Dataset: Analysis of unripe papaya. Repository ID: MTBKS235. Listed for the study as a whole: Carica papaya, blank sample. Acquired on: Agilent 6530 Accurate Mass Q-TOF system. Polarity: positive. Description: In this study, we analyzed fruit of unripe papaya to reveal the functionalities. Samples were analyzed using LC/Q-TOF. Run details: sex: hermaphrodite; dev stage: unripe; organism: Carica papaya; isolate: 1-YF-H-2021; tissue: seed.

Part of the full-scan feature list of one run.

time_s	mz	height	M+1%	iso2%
1386	171.147	1.3e3	-	-
1386	97.968	1.6e3	-	-
1386	198.938	1.3e3	-	-
1387	239.127	2.1e3	-	-
1390	239.129	2.1e3	-	-
1390	191.160	1.3e3	-	-
1391	158.967	1.4e3	-	-
1391	182.967	1.2e3	-	-
1393	191.162	1.6e3	-	-
1393	261.108	1.2e3	-	-
1395	359.145	1.8e3	28	-
1397	158.967	1.4e3	-	-
1397	103.955	1.3e3	-	-
1397	182.968	1.3e3	-	-
1401	198.938	1.4e3	-	-
1401	158.967	1.6e3	-	-
1402	153.032	1.2e3	-	-
1402	214.178	1.5e3	-	-
1404	115.075	1.4e3	-	-
1404	152.035	1.2e3	-	-
1405	214.176	1.3e3	-	-
1406	158.965	1.5e3	-	-
1406	182.971	1.2e3	-	-
1407	489.328	1.8e3	-	-
1412	173.151	1.6e3	-	-
1415	128.023	1.6e3	-	-
1417	164.077	1.5e3	-	-
1418	158.966	1.3e3	-	-
1420	149.951	1.3e3	-	-
1420	97.968	1.3e3	-	-
1420	238.178	1.3e3	-	-
1422	158.967	1.3e3	-	-
1423	182.968	1.3e3	-	-
1424	112.006	1.9e3	-	-
1425	221.072	2.3e3	-	-
1425	299.179	2.0e3	-	-
1426	198.938	1.3e3	-	-
1427	163.036	3.0e3	-	-
1427	111.009	2.3e3	-	-
1427	158.964	1.2e3	-	-
1434	255.936	1.2e3	-	-
1435	182.972	1.2e3	-	-
1436	128.022	1.4e3	-	-
1437	256.153	1.8e3	-	-
1437	182.969	1.2e3	-	-
1438	291.178	2.4e3	-	-
1438	308.204	4.0e3	19	-
1439	191.162	2.1e3	-	-
1441	158.964	1.2e3	-	-
1441	107.070	1.3e3	-	-
1445	239.248	2.2e3	-	-
1447	182.966	1.6e3	-	-
1447	163.175	3.2e3	-	-
1450	223.987	1.8e3	-	-
1451	182.967	1.2e3	-	-
1455	343.290	2.0e3	-	-
1458	118.093	2.5e3	-	-
1458	205.141	2.0e3	-	-
1459	256.152	4.0e3	-	-
1459	105.033	1.7e3	-	-
1459	240.250	1.7e3	-	-
1459	307.100	3.9e3	33	20
1459	263.114	1.4e3	-	-
1460	323.076	1.4e3	-	-
1460	279.081	1.4e3	-	-
1461	97.968	1.8e3	-	-
1463	171.146	1.2e3	-	-
1464	112.008	1.6e3	-	-
1466	242.133	1.3e3	-	-
1466	252.157	1.3e3	-	-
1469	199.177	3.6e3	-	-
1470	128.022	1.3e3	-	-
1470	198.938	1.3e3	-	-
1472	158.964	1.2e3	-	-
1473	182.965	1.6e3	-	-
1474	112.006	1.9e3	-	-
1478	250.177	1.3e3	-	-
1479	182.971	1.2e3	-	-
1480	182.974	1.2e3	-	-
1481	270.168	1.8e3	-	-
1482	153.032	1.3e3	-	-
1482	225.194	2.0e3	-	-
1484	198.941	1.4e3	-	-
1484	182.968	1.3e3	-	-
1485	286.270	1.5e3	-	-
1486	266.150	1.5e3	-	-
1486	211.167	1.3e3	-	-
1487	158.967	1.2e3	-	-
1487	205.142	2.5e3	-	-
1489	193.154	1.6e3	-	-
1489	128.022	1.3e3	-	-
1489	228.314	1.3e3	-	-
1490	301.282	3.1e3	-	-
1491	266.150	1.8e3	-	-
1491	223.987	2.0e3	-	-
1492	250.175	3.1e3	-	-
1493	193.148	1.3e3	-	-
1493	112.005	1.3e3	-	-
1494	171.146	1.2e3	-	-
1494	277.083	1.5e3	-	-
1495	198.939	1.3e3	-	-
1495	270.168	1.7e3	-	-
1496	231.250	1.2e3	-	-
1499	112.005	1.8e3	-	-
1500	254.137	1.9e3	-	-
1502	270.168	1.4e3	-	-
1504	182.967	1.2e3	-	-
1505	152.035	1.3e3	-	-
1506	270.172	1.3e3	-	-
1506	205.140	1.7e3	-	-
1507	164.079	1.5e3	-	-
1508	181.120	1.3e3	-	-
1509	270.169	1.4e3	-	-
1509	112.006	1.8e3	-	-
1510	205.142	1.8e3	-	-
1513	171.146	1.3e3	-	-
1514	277.082	1.4e3	-	-
1517	182.969	1.2e3	-	-
1519	387.178	2.6e3	30	-
1520	277.083	1.2e3	-	-
1522	224.062	1.2e3	-	-
1522	268.152	1.4e3	-	-
1523	238.113	3.3e3	-	-
1523	164.077	1.4e3	-	-
1523	238.173	1.2e3	-	-
1524	272.255	3.9e3	25	-
1525	182.966	1.3e3	-	-
1528	277.081	1.4e3	-	-
1530	128.022	1.2e3	-	-
1531	184.131	2.1e3	-	-
1532	489.327	1.8e3	-	-
1533	240.128	1.7e3	-	-
1537	112.006	1.8e3	-	-
1538	198.937	1.2e3	-	-
1539	288.286	1.2e3	-	-
1540	200.235	1.8e3	20	-
1540	240.129	1.5e3	-	-
1542	237.108	1.3e3	-	-
1542	302.265	1.8e3	27	-
1542	112.005	1.5e3	-	-
1543	128.023	1.4e3	-	-
1544	267.193	3.2e3	-	-
1545	249.190	1.3e3	-	-
1546	240.129	1.4e3	-	-
1547	158.968	1.2e3	-	-
1548	112.008	2.0e3	-	-
1549	114.090	1.5e3	-	-
1550	277.081	1.3e3	-	-
1551	117.090	1.3e3	-	-
1551	128.022	1.3e3	-	-
1552	258.241	3.4e3	23	-
1554	115.076	1.2e3	-	-
1558	171.146	1.4e3	-	-
1558	205.141	1.3e3	-	-
1559	228.193	2.1e3	-	-
1560	240.130	1.5e3	-	-
1560	225.193	2.2e3	-	-
1561	225.146	1.3e3	-	-
1563	316.279	1.4e3	-	-
1565	223.987	1.9e3	-	-
1566	112.006	1.8e3	-	-
1567	214.250	3.3e3	16	-
1567	390.187	1.3e3	-	-
1567	172.097	1.2e3	-	-
1568	514.244	2.6e3	24	-
1568	487.239	1.4e3	-	-
1568	433.233	1.5e3	-	-
1568	147.064	2.1e3	-	-
1568	455.152	2.0e3	-	-
1568	205.078	1.7e3	-	-
1569	182.062	3.7e3	-	-
1569	129.052	1.7e3	-	-
1569	790.375	1.6e3	56	-
1569	427.134	3.7e3	-	-
1569	390.188	1.9e3	-	-
1569	182.967	1.4e3	-	-
1569	795.327	1.4e3	-	-
1569	370.171	1.2e3	-	-
1569	494.248	1.7e3	30	-
1570	430.202	1.9e3	-	-
1570	420.228	2.5e3	-	-
1573	59.055	1.3e3	-	-
1574	219.174	1.4e3	-	-
1574	198.937	1.2e3	-	-
1576	127.012	3.2e3	-	-
1577	141.946	2.9e3	-	-
1577	141.957	3.5e3	-	-
1578	409.158	2.7e3	32	-
1578	425.132	2.6e3	28	-
1578	117.090	1.6e3	-	-
1578	205.140	1.4e3	-	-
1579	172.166	1.8e3	-	-
1579	84.959	3.1e3	-	-
1579	204.136	2.8e3	-	-
1579	240.128	1.5e3	-	-
1580	182.965	1.4e3	-	-
1581	270.169	1.3e3	-	-
1581	158.151	1.2e3	-	-
1582	223.987	2.0e3	-	-
1582	59.051	1.5e3	-	-
1583	168.049	2.6e3	-	-
1584	240.132	1.3e3	-	-
1584	112.006	1.9e3	-	-
1585	111.009	1.9e3	-	-
1587	205.134	1.5e3	-	-
1587	228.265	2.9e3	-	-
1587	182.965	1.4e3	-	-
1588	128.023	1.3e3	-	-
1588	143.000	2.0e3	-	-
1588	107.069	1.2e3	-	-
1590	371.323	1.8e3	-	-
1591	205.139	1.2e3	-	-
1591	198.938	1.2e3	-	-
1593	261.108	3.5e3	-	-
1596	410.161	1.2e3	-	-
1596	579.288	1.6e3	-	-
1596	513.243	1.3e3	-	-
1596	418.219	3.0e3	-	-
1597	425.132	3.9e3	29	-
1598	182.968	1.3e3	-	-
1603	330.263	1.2e3	-	-
1605	230.245	1.7e3	-	-
1607	128.022	1.3e3	-	-
1608	228.193	1.8e3	-	-
1609	171.147	1.9e3	-	-
1609	182.966	1.4e3	-	-
1609	240.130	1.6e3	-	-
1610	128.021	1.3e3	-	-
1610	318.297	2.2e3	-	-
1611	230.244	1.8e3	-	-
1611	228.194	1.7e3	-	-
1615	171.145	1.5e3	-	-
1616	415.210	1.4e3	-	-
1617	415.206	1.8e3	-	-
1617	240.130	1.3e3	-	-
1618	128.022	1.6e3	-	-
1619	178.057	1.5e3	-	-
1619	223.987	2.2e3	-	-
1620	182.967	1.3e3	-	-
1622	387.177	2.8e3	-	-
1623	171.146	1.6e3	-	-
1628	125.985	3.1e3	-	-
1629	270.169	1.3e3	-	-
1630	249.185	1.5e3	-	-
1631	240.128	1.2e3	-	-
1632	177.051	1.2e3	-	-
1633	640.341	2.7e3	-	-
1634	555.290	1.2e3	42	-
1635	250.997	2.0e3	-	-
1635	252.996	1.6e3	-	-
1635	555.294	1.2e3	-	-
1636	240.129	1.2e3	-	-
1636	258.277	2.5e3	-	-
1637	198.938	1.3e3	-	-
1642	121.051	2.5e3	-	-
1642	223.990	1.6e3	-	-
1642	228.193	1.5e3	-	-
1643	127.024	3.4e3	-	-
1644	228.194	1.4e3	-	-
1647	168.049	2.6e3	-	-
1651	327.005	1.5e3	-	-
1653	376.255	1.9e3	28	-
1653	256.224	1.6e3	-	-
1653	171.147	1.5e3	-	-
1654	128.022	1.3e3	-	-
1654	252.122	1.2e3	-	-
1656	328.999	1.3e3	-	-
1656	240.130	1.3e3	-	-
1656	376.258	1.2e3	-	-
1657	111.009	1.8e3	-	-
1658	288.251	1.3e3	-	-
1660	256.222	1.3e3	-	-
1660	241.174	1.5e3	-	-
1661	223.985	1.5e3	-	-
1661	250.236	1.2e3	-	-
1662	89.059	1.5e3	-	-
1663	127.023	3.8e3	-	-
1666	696.410	1.4e3	-	-
1667	460.259	1.4e3	-	-
1668	453.163	2.9e3	29	-
1668	520.335	3.5e3	37	-
1668	541.272	2.0e3	34	-
1668	119.084	1.9e3	-	-
1668	437.192	1.5e3	-	-
1669	474.266	1.8e3	-	-
1671	205.141	1.4e3	-	-
1674	223.987	1.7e3	-	-
1674	240.131	1.3e3	-	-
1675	581.304	1.2e3	31	-
1675	616.339	1.3e3	-	-
1676	112.006	1.6e3	-	-
1677	402.188	1.5e3	30	-
1677	480.305	1.5e3	46	-
1678	237.180	1.7e3	-	-
1679	171.147	1.7e3	-	-
1679	114.090	1.8e3	-	-
1680	237.183	1.6e3	-	-
1681	223.988	1.5e3	-	-
1681	285.153	2.9e3	-	-
1682	199.167	3.5e3	-	-
1682	69.070	1.9e3	-	-
1683	478.289	2.5e3	-	-
1684	194.115	1.7e3	-	-
1685	223.988	1.5e3	-	-
1687	112.006	1.5e3	-	-
1690	171.146	1.8e3	-	-
1690	223.988	1.5e3	-	-
1690	270.169	1.2e3	-	-
1692	223.987	1.8e3	-	-
1692	107.069	1.5e3	-	-
1701	111.009	1.5e3	-	-
1703	415.209	1.3e3	-	-
1703	59.051	1.3e3	-	-
1703	240.128	1.2e3	-	-
1706	228.193	1.7e3	-	-
1706	111.010	1.4e3	-	-
1706	270.169	1.4e3	-	-
1707	199.168	1.4e3	-	-
1707	343.329	1.3e3	-	-
1707	111.011	1.3e3	-	-
1710	111.009	1.5e3	-	-
1711	228.196	1.4e3	-	-
1712	496.335	1.4e3	-	-
1716	227.188	1.3e3	-	-
1717	258.277	2.6e3	27	-
1717	642.356	1.5e3	40	-
1718	171.147	1.7e3	-	-
1718	227.194	1.5e3	-	-
1719	171.145	1.5e3	-	-
1719	301.129	1.3e3	-	-
1719	69.070	3.7e3	-	-
1719	217.177	3.4e3	23	-
1720	227.189	1.2e3	-	-
1720	112.119	2.3e3	-	-
1720	129.126	1.7e3	-	-
1721	117.091	1.4e3	-	-
1724	228.194	1.6e3	-	-
1727	446.251	1.3e3	-	-
1727	415.209	2.6e3	41	-
1729	237.112	1.3e3	-	-
1730	163.036	1.6e3	-	-
1730	454.289	1.5e3	-	-
1731	223.987	1.4e3	27	-
1732	270.169	1.3e3	-	-
1735	353.266	1.4e3	-	-
1735	532.344	2.4e3	-	-
1736	537.302	1.3e3	-	-
1736	537.296	1.3e3	-	-
1737	228.194	1.6e3	-	-
1738	171.146	1.8e3	-	-
1738	189.110	1.4e3	-	-
1739	171.100	3.4e3	-	-
1740	111.042	1.7e3	-	-
1740	129.053	2.7e3	-	-
1740	225.089	1.5e3	-	-
1741	215.161	1.5e3	-	-
1747	172.096	1.4e3	-	-
1748	302.230	1.3e3	-	-
1750	171.146	1.6e3	-	-
1752	302.230	1.6e3	-	-
1754	219.174	1.3e3	-	-
1755	228.192	1.4e3	-	-
1755	315.090	2.1e3	-	-
1755	298.081	1.6e3	-	-
1756	237.181	1.6e3	-	-
1756	224.061	1.4e3	-	-
1756	240.130	1.4e3	-	-
1756	281.049	1.5e3	-	-
1757	353.209	1.4e3	-	-
1757	332.117	2.6e3	33	27
1758	130.049	1.2e3	-	-
1760	559.889	1.3e3	-	-
1761	559.388	1.9e3	-	-
1762	414.225	1.7e3	-	-
1763	111.009	1.4e3	-	-
1766	537.376	3.4e3	67	-
1766	538.381	1.3e3	-	-
1769	59.052	1.3e3	-	-
1769	223.986	1.4e3	-	-
1769	143.000	1.3e3	-	-
1770	515.864	3.0e3	-	-
1770	200.199	2.3e3	-	-
1771	228.194	1.6e3	-	-
1771	142.999	1.2e3	-	-
1772	417.238	1.5e3	-	-
1773	253.180	1.9e3	-	-
1774	435.247	1.7e3	43	-
1774	480.306	1.2e3	-	-
1774	417.236	1.8e3	-	-
1775	270.169	1.3e3	-	-
1775	494.352	1.7e3	-	-
1776	253.178	2.3e3	-	-
1779	112.006	1.4e3	-	-
1780	515.363	1.2e3	-	-
1782	320.242	1.4e3	-	-
1782	172.097	1.2e3	-	-
1783	199.167	1.8e3	-	-
1785	171.147	1.8e3	-	-
1786	440.809	1.3e3	74	-
1786	450.325	2.2e3	40	-
